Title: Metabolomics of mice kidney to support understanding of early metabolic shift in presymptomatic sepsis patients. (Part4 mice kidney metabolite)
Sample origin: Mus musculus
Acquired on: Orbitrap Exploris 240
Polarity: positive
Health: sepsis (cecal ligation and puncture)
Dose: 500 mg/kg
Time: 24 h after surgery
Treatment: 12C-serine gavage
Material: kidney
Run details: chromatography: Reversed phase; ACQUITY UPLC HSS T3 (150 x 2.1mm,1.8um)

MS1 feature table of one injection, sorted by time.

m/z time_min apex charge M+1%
772.756 6.63 7.1e5 3 104
652.116 6.63 5.9e5 - -
579.818 6.63 5.1e5 2 78
806.896 6.63 5.0e5 2 97
748.399 6.63 4.6e5 - -
389.240 6.63 4.4e5 - -
495.767 6.63 3.7e5 - -
346.180 6.64 2.0e6 - -
373.245 6.64 1.5e6 1 19
854.108 6.64 1.4e6 - -
640.581 6.64 1.3e6 - -
693.427 6.64 1.3e6 - -
176.071 6.64 1.2e6 - -
623.842 6.64 1.2e6 2 39
640.331 6.64 8.9e5 2 95
854.438 6.64 8.5e5 - -
831.412 6.64 7.8e5 - -
623.592 6.64 7.8e5 2 122
395.227 6.64 7.1e5 - -
747.730 6.64 5.9e5 - -
746.469 6.64 5.9e5 - -
831.216 6.64 5.7e5 - -
560.104 6.64 4.8e5 - -
553.659 6.64 4.2e5 3 99
283.126 6.64 4.0e5 - -
548.292 6.64 3.8e5 - -
831.120 6.64 3.4e5 3 107
157.133 6.64 3.4e5 - -
829.408 6.64 3.1e5 - -
399.128 6.65 1.4e6 - -
668.875 6.65 1.3e6 2 74
334.180 6.65 7.9e5 - -
359.229 6.65 7.4e5 - -
662.346 6.65 6.7e5 3 110
453.756 6.65 4.3e5 - -
608.798 6.65 4.2e5 - -
327.138 6.65 3.7e5 - -
423.224 6.65 3.3e5 - -
356.161 6.65 3.1e5 - -
428.189 6.66 1.4e6 - -
853.977 6.66 1.4e6 - -
318.202 6.66 1.2e6 - -
538.322 6.66 1.1e6 - -
754.918 6.66 1.1e6 - -
203.139 6.66 1.1e6 - -
665.358 6.66 1.1e6 - -
596.327 6.66 9.1e5 2 62
382.245 6.66 9.1e5 - -
612.646 6.66 8.4e5 3 58
598.991 6.66 6.8e5 - -
281.099 6.66 5.8e5 - -
665.691 6.66 5.2e5 - -
437.239 6.66 4.2e5 - -
413.276 6.66 3.9e5 - -
705.367 6.66 3.5e5 - -
599.326 6.66 3.2e5 - -
350.206 6.66 3.1e5 - -
663.832 6.66 3.1e5 - -
683.379 6.66 3.0e5 - -
338.205 6.67 1.6e6 - -
375.203 6.67 1.3e6 1 20
227.175 6.67 1.1e6 - -
458.297 6.67 1.1e6 - -
493.786 6.67 7.0e5 2 51
435.273 6.67 6.8e5 - -
906.974 6.67 5.8e5 2 108
392.218 6.67 3.6e5 - -
262.165 6.67 3.4e5 - -
225.121 6.67 2.8e5 - -
534.310 6.68 1.9e6 2 47
276.126 6.68 1.5e6 - -
825.954 6.68 1.4e6 2 92
601.356 6.68 8.2e5 2 60
261.144 6.68 8.2e5 - -
640.293 6.68 6.5e5 - -
715.925 6.68 6.3e5 - -
424.729 6.68 6.2e5 - -
560.402 6.68 5.9e5 - -
346.197 6.68 4.9e5 - -
553.640 6.68 4.4e5 - -
633.367 6.68 3.7e5 - -
771.905 6.68 3.3e5 - -
757.384 6.68 2.6e5 - -
511.347 6.69 2.1e6 - -
711.926 6.69 2.0e6 2 81
146.117 6.69 1.6e6 - -
239.137 6.69 1.2e6 - -
784.071 6.69 1.0e6 3 84
360.213 6.69 8.6e5 - -
630.360 6.69 8.4e5 - -
609.656 6.69 7.3e5 - -
568.830 6.69 6.3e5 - -
97.065 6.69 6.1e5 - -
283.142 6.69 4.6e5 - -
185.128 6.69 4.4e5 - -
199.180 6.69 3.8e5 - -
686.409 6.69 3.8e5 - -
754.406 6.69 3.3e5 - -
686.158 6.69 3.3e5 - -
785.075 6.69 3.3e5 - -
